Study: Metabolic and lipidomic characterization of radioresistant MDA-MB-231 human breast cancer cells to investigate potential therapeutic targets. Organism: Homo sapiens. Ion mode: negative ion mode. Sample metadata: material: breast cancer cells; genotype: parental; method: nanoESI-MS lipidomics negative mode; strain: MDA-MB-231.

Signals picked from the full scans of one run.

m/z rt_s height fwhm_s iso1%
864.4 68 2.9e3 2 -
634.9 68 2.6e3 3 -
511.3 68 5.1e3 4 -
556.5 68 4.0e3 1 -
533.3 68 3.3e3 8 -
617.9 68 3.2e3 10 -
507.1 68 3.1e3 6 -
746.5 68 2.7e3 6 -
791.4 68 2.7e3 4 -
607.0 68 4.7e3 12 -
588.0 68 6.4e3 10 -
565.8 68 6.2e3 1 -
861.2 68 2.8e3 3 -
1038.3 68 2.8e3 7 -
590.4 68 2.7e3 2 -
539.9 69 3.2e3 2 -
567.6 69 3.1e3 1 -
816.4 69 2.9e3 7 -
845.5 69 2.7e3 4 -
550.6 69 2.5e3 6 -
600.4 69 2.5e3 6 -
745.7 69 2.4e3 4 -
594.9 69 4.5e3 2 -
776.6 69 3.4e3 5 52
888.8 69 3.3e3 1 -
568.8 69 3.1e3 1 -
857.6 69 2.6e3 2 52
576.3 69 2.5e3 2 -
693.6 69 2.4e3 3 -
589.0 69 4.8e3 10 -
540.2 69 3.9e3 4 -
1068.0 69 3.2e3 2 85
577.6 69 2.8e3 1 -
716.5 69 2.4e3 4 -
834.8 69 3.7e3 2 -
591.1 69 3.6e3 16 -
534.0 69 3.6e3 8 -
552.3 69 3.0e3 2 -
640.1 69 2.9e3 9 64
507.1 69 2.7e3 6 -
548.0 69 2.5e3 9 -
539.0 69 6.0e3 16 -
567.1 69 5.0e3 9 -
809.3 69 4.3e3 10 -
889.6 69 3.7e3 4 56
593.6 69 3.6e3 4 -
630.8 69 3.3e3 6 -
606.3 69 3.2e3 2 -
617.3 69 3.1e3 4 -
746.5 69 2.8e3 11 -
812.3 69 2.7e3 7 -
635.1 69 2.6e3 4 -
551.1 69 3.3e3 7 -
577.4 69 3.1e3 7 -
816.4 69 3.0e3 4 -
775.7 69 2.6e3 2 -
623.3 69 2.3e3 8 -
587.5 69 4.9e3 1 -
558.0 69 4.4e3 7 -
597.1 69 3.2e3 7 -
593.2 69 3.1e3 7 -
1038.8 69 3.0e3 5 -
592.9 69 2.9e3 11 -
630.6 69 2.7e3 6 -
607.0 69 5.8e3 11 -
718.7 69 5.1e3 2 54
612.8 69 4.4e3 6 -
588.7 69 3.6e3 2 -
762.5 69 3.2e3 8 -
509.9 69 2.4e3 2 -
836.6 70 4.3e3 7 -
512.2 70 2.5e3 2 -
863.6 70 6.3e3 5 -
568.2 70 5.2e3 7 -
538.8 70 5.1e3 1 -
790.4 70 4.5e3 6 -
615.2 70 2.8e3 2 -
846.4 70 2.4e3 6 -
619.1 70 2.3e3 8 -
777.5 70 2.9e3 12 67
832.1 70 2.6e3 3 -
552.5 70 2.5e3 5 -
630.3 70 2.4e3 3 -
1044.8 70 2.3e3 3 -
561.7 70 5.9e3 1 -
594.9 70 5.3e3 1 -
834.4 70 3.7e3 5 -
634.1 70 2.8e3 3 -
1062.7 70 2.7e3 14 -
783.4 70 2.4e3 2 -
785.1 70 5.8e3 5 -
818.5 70 5.1e3 5 66
534.4 70 4.1e3 2 -
759.0 70 4.0e3 9 -
861.6 70 4.0e3 7 -
556.5 70 2.9e3 2 -
1042.6 70 2.6e3 10 -
835.6 70 6.1e3 6 -
539.6 70 4.4e3 1 -
864.7 70 3.6e3 10 -
1039.3 70 2.7e3 5 -
773.7 70 2.5e3 6 -
592.2 70 3.9e3 4 -
580.9 70 3.2e3 9 -
1014.4 70 2.9e3 13 84
1012.7 70 2.8e3 3 70
1041.3 70 2.4e3 4 -
1040.9 70 3.6e3 6 -
578.3 70 3.4e3 1 -
775.6 70 3.2e3 9 -
1060.6 70 2.6e3 6 86
509.8 70 2.5e3 3 -
791.4 70 2.3e3 5 -
510.7 71 4.4e3 4 -
837.5 71 3.4e3 9 -
750.6 71 3.0e3 4 -
831.8 71 2.5e3 1 -
722.5 71 2.5e3 6 -
550.1 71 3.8e3 3 -
618.1 71 3.4e3 10 -
821.7 71 3.2e3 1 -
1088.5 71 2.4e3 5 -
579.5 71 2.4e3 3 -
773.6 71 2.4e3 4 -
718.8 71 5.6e3 1 -
812.1 71 2.8e3 10 -
749.5 71 2.7e3 10 -
596.3 71 5.4e3 6 -
818.5 71 4.3e3 1 -
1065.5 71 3.1e3 2 -
745.6 71 2.9e3 1 -
624.2 71 2.8e3 8 -
606.1 71 2.7e3 7 -
1088.9 71 2.5e3 4 -
538.7 71 5.0e3 2 -
1063.6 71 3.9e3 4 -
774.5 71 3.5e3 6 -
804.5 71 3.1e3 4 -
1041.6 71 3.0e3 13 -
844.6 71 2.8e3 5 64
862.7 71 2.5e3 2 -
835.9 71 5.1e3 1 -
612.3 71 4.7e3 10 -
833.6 71 3.6e3 9 -
540.0 71 3.5e3 6 -
552.1 71 3.4e3 9 -
1012.5 71 3.2e3 9 -
1067.7 71 2.7e3 8 86
802.5 71 2.3e3 4 80
588.3 71 5.1e3 4 -
721.5 71 2.4e3 2 -
535.6 72 5.4e3 1 -
607.2 72 5.3e3 5 -
834.9 72 2.9e3 5 -
1040.1 72 2.9e3 2 -
805.9 72 2.8e3 1 -
549.1 72 2.8e3 6 -
508.2 72 2.7e3 12 -
838.5 72 2.5e3 15 59
551.8 72 2.4e3 3 -
613.0 72 4.7e3 17 -
581.5 72 3.1e3 4 -
634.8 72 2.4e3 2 -
611.4 72 5.6e3 3 -
789.7 72 5.3e3 2 -
809.5 72 3.2e3 1 -
1087.2 72 3.1e3 4 -
889.6 72 2.9e3 2 -
612.3 72 5.0e3 1 -
511.3 72 5.0e3 1 -
759.5 72 4.2e3 1 -
590.1 72 3.6e3 7 -
1065.5 72 2.8e3 5 106
643.3 72 2.5e3 3 -
820.5 72 2.4e3 6 -
859.6 72 2.4e3 6 -
622.2 72 2.4e3 5 -
620.9 72 2.3e3 10 -
886.8 72 4.5e3 2 -
556.4 72 4.3e3 3 -
776.5 72 3.9e3 2 -
757.8 72 3.6e3 2 -
616.9 72 3.1e3 12 -
791.4 72 3.2e3 6 77
569.1 72 2.9e3 7 51
883.5 72 2.9e3 8 -
559.4 72 5.6e3 3 -
576.0 72 3.4e3 12 -
600.1 72 3.0e3 14 -
861.8 72 2.9e3 2 -
1062.6 72 2.6e3 12 -
510.2 72 3.7e3 9 -
775.6 72 3.4e3 2 -
1012.7 72 2.6e3 4 -
808.7 73 5.3e3 3 -
718.6 73 4.8e3 4 -
818.4 73 4.6e3 3 -
615.6 73 3.8e3 1 -
630.9 73 3.6e3 22 -
581.6 73 3.4e3 6 -
550.1 73 3.3e3 9 -
580.7 73 2.5e3 1 -
612.0 73 4.3e3 4 -
1064.5 73 3.0e3 4 -
606.4 73 3.0e3 4 -
600.4 73 2.7e3 5 -
1014.7 73 2.4e3 4 -
589.0 73 4.5e3 9 -
805.4 73 4.2e3 6 -
776.6 73 3.9e3 2 -
632.9 73 3.1e3 1 -
766.5 73 2.8e3 8 -
862.6 73 2.7e3 3 -
1042.3 73 2.4e3 12 -
534.4 73 6.4e3 2 -
863.6 73 6.3e3 4 -
509.3 73 5.8e3 6 -
592.1 73 4.6e3 5 -
812.5 73 3.1e3 1 -
567.1 73 5.2e3 10 -
606.5 73 3.9e3 4 -
1087.5 73 2.6e3 7 -
583.2 73 6.4e3 17 -
887.7 73 6.1e3 1 70
560.2 73 5.1e3 7 -
596.5 73 5.0e3 2 -
836.7 73 3.8e3 2 -
1039.1 73 3.3e3 4 -
600.0 73 3.3e3 3 -
819.5 73 2.9e3 5 -
1042.9 73 2.7e3 4 45
1034.7 73 2.6e3 4 -
508.3 73 2.4e3 5 -
509.9 73 3.0e3 3 -
507.2 73 2.9e3 8 -
722.6 73 2.9e3 5 -
552.2 73 2.8e3 1 -
617.3 73 2.7e3 2 -
1013.5 73 2.4e3 14 -
565.8 73 6.2e3 6 -
508.7 73 4.6e3 6 -
886.3 73 4.1e3 2 -
836.0 73 3.4e3 2 -
773.5 73 3.3e3 3 -
1062.5 73 3.3e3 6 -
762.2 73 3.0e3 7 -
642.2 73 2.6e3 5 -
1089.3 73 2.4e3 6 -
1038.5 74 3.8e3 6 -
615.4 74 3.2e3 5 -
640.0 74 3.0e3 9 -
549.2 74 2.5e3 2 -
775.6 74 4.0e3 2 -
593.1 74 3.2e3 11 -
1042.6 74 2.8e3 6 -
836.2 74 2.7e3 1 -
639.8 74 2.7e3 6 -
598.0 74 2.6e3 14 -
630.3 74 2.4e3 5 -
511.1 74 5.0e3 6 45
784.0 74 4.2e3 10 -
632.0 74 3.1e3 9 -
569.2 74 3.0e3 10 55
1014.6 74 2.9e3 6 -
587.9 74 5.2e3 12 -
568.4 74 4.7e3 1 -
607.5 74 3.7e3 2 -
1063.6 74 3.0e3 8 -
792.5 74 2.8e3 9 -
533.0 74 2.6e3 2 -
506.9 74 2.5e3 1 -
808.6 74 5.5e3 4 -
634.1 74 2.9e3 10 -
1012.2 74 2.5e3 8 -
616.0 74 5.3e3 8 -
790.6 74 5.1e3 4 49
595.9 74 5.0e3 4 -
557.5 74 3.6e3 4 -
614.1 74 3.5e3 9 -
633.1 74 3.1e3 8 -
716.6 74 3.0e3 10 -
1064.6 74 2.7e3 2 -
757.4 74 2.5e3 3 -
834.3 74 4.4e3 10 -
551.2 74 3.4e3 8 -
614.0 74 3.1e3 7 -
762.7 74 2.9e3 2 -
580.2 75 3.5e3 4 -
632.6 75 3.3e3 2 -
884.5 75 2.6e3 6 -
624.3 75 2.5e3 6 -
649.1 75 2.4e3 3 -
556.9 75 5.3e3 13 -
758.0 75 4.3e3 2 -
819.5 75 3.3e3 2 -
1065.9 75 2.7e3 10 -
745.6 75 2.7e3 2 -
722.5 75 2.4e3 4 -
588.5 75 3.3e3 4 -
538.1 75 6.1e3 16 -
1040.6 75 4.1e3 9 -
818.7 75 3.4e3 1 -
719.6 75 3.3e3 6 -
1066.3 75 3.0e3 2 -
761.3 75 6.4e3 12 -
833.6 75 4.0e3 5 -
593.3 75 3.8e3 5 -
597.1 75 3.3e3 9 -
804.4 75 2.9e3 6 -
550.9 75 2.7e3 4 -
592.2 75 5.0e3 5 -
613.3 75 4.2e3 7 -
647.2 75 2.4e3 4 -
616.2 75 5.6e3 5 64
558.0 75 3.3e3 1 -
746.8 75 2.5e3 2 -
648.0 75 2.4e3 4 -
595.5 76 5.0e3 3 -
559.8 76 5.0e3 9 -
590.1 76 4.2e3 10 -
590.9 76 3.2e3 3 -
789.9 76 2.8e3 1 -
766.5 76 2.6e3 11 -
835.0 76 4.0e3 3 -
750.6 76 3.3e3 8 -
600.0 76 2.9e3 5 -
1036.2 76 2.8e3 14 -
1088.9 76 2.6e3 11 -
1036.6 76 2.6e3 4 84
774.7 76 2.5e3 2 -
886.6 76 5.8e3 4 -
568.2 76 5.5e3 3 -
718.6 76 5.2e3 5 -
831.9 76 3.5e3 6 -
883.6 76 3.3e3 5 -
568.7 76 3.1e3 1 -
775.5 76 3.0e3 4 -
749.6 76 2.9e3 6 -
616.0 76 5.8e3 6 -
835.6 76 5.5e3 5 -
863.6 76 5.3e3 3 -
818.4 76 5.2e3 4 -
861.5 76 4.8e3 5 -
762.4 76 3.9e3 6 54
1066.3 76 3.1e3 4 95
811.4 76 2.9e3 17 -
648.1 76 2.5e3 1 -
888.6 76 4.0e3 6 77
804.5 76 3.3e3 5 -
596.2 76 5.6e3 8 -
748.6 76 5.5e3 3 -
611.9 76 4.1e3 1 -
809.9 76 4.0e3 10 -
887.2 76 3.6e3 1 -
1064.9 76 3.5e3 6 -
721.6 76 3.1e3 3 -
776.9 76 2.4e3 1 -
511.1 76 5.8e3 5 -
630.9 76 3.5e3 10 -
832.6 76 3.3e3 9 -
642.1 76 2.5e3 4 -
862.6 76 2.4e3 7 -
642.3 76 2.4e3 1 -
540.1 77 4.2e3 7 -
1066.4 77 3.4e3 6 106
532.8 77 2.7e3 3 -
622.1 77 2.4e3 5 -
836.8 77 4.2e3 2 -
758.6 77 4.2e3 8 -
551.1 77 4.1e3 4 -
540.1 77 4.0e3 6 -
889.6 77 3.3e3 5 -
581.0 77 3.3e3 16 -
632.1 77 3.3e3 8 -
719.5 77 3.2e3 4 49
1038.5 77 2.9e3 6 -
598.3 77 2.6e3 9 -
512.1 77 2.5e3 3 -
757.9 77 4.5e3 4 -
534.1 77 4.3e3 8 -
606.1 77 3.9e3 3 -
613.4 77 3.7e3 4 -
1068.4 77 2.8e3 15 -
640.0 77 2.7e3 12 -
533.9 77 2.7e3 1 -
614.0 77 3.6e3 11 -
579.1 77 3.1e3 5 -
835.0 77 2.5e3 2 -
593.5 77 3.8e3 5 -
819.4 77 3.7e3 4 -
774.5 77 3.2e3 8 -
1039.7 77 2.8e3 13 -
615.0 77 2.6e3 2 -
871.6 77 2.5e3 3 -
558.3 77 5.8e3 8 -
833.4 77 3.7e3 14 -
1014.7 77 2.8e3 4 -
911.6 77 2.3e3 5 -
886.7 77 5.1e3 2 -
607.0 77 5.0e3 12 -
